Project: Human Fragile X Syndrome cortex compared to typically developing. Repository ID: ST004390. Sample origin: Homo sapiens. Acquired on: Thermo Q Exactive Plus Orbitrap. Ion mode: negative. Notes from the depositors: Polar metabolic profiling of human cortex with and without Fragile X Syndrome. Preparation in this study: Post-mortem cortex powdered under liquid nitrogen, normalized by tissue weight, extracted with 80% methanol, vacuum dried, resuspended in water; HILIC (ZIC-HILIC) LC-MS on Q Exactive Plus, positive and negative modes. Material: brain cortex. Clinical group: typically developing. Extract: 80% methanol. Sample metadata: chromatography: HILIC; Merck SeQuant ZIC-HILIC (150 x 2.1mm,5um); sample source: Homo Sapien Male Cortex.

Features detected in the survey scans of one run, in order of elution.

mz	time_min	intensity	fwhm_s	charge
182.955	15.26	3.1e4	133	-
74.992	15.29	1.9e5	18	-
78.958	15.29	1.5e5	15	-
166.053	15.33	3.6e5	29	-
143.107	15.33	2.7e5	18	-
128.034	15.36	1.9e5	19	-
162.960	15.38	1.2e5	31	-
150.066	15.38	6.4e4	22	-
199.097	15.38	2.9e4	28	-
160.051	15.41	5.0e4	32	-
94.992	15.46	2.0e5	10	-
78.958	15.46	1.3e5	7	-
131.035	15.48	1.3e5	10	-
136.051	15.48	1.3e5	25	-
123.019	15.48	3.6e4	18	-
135.055	15.48	3.1e4	22	-
109.040	15.51	3.4e5	19	1
132.056	15.51	2.4e5	19	1
83.024	15.51	2.1e5	25	-
90.970	15.51	1.9e5	37	-
148.051	15.51	1.9e5	25	-
145.051	15.51	1.9e5	28	-
122.035	15.51	1.8e5	26	-
134.035	15.51	1.4e5	23	-
163.062	15.51	1.3e5	28	-
91.029	15.51	1.3e5	28	-
92.024	15.51	1.2e5	22	-
105.045	15.51	1.0e5	29	-
133.051	15.51	9.5e4	28	-
175.062	15.51	8.2e4	20	-
107.024	15.51	8.1e4	16	-
110.035	15.51	6.9e4	26	-
149.046	15.51	6.5e4	25	-
95.024	15.51	6.2e4	28	-
162.066	15.51	6.1e4	28	-
189.078	15.51	6.1e4	26	-
198.078	15.51	5.2e4	28	-
125.035	15.51	5.1e4	20	-
202.073	15.51	4.1e4	25	-
99.019	15.51	3.7e4	16	-
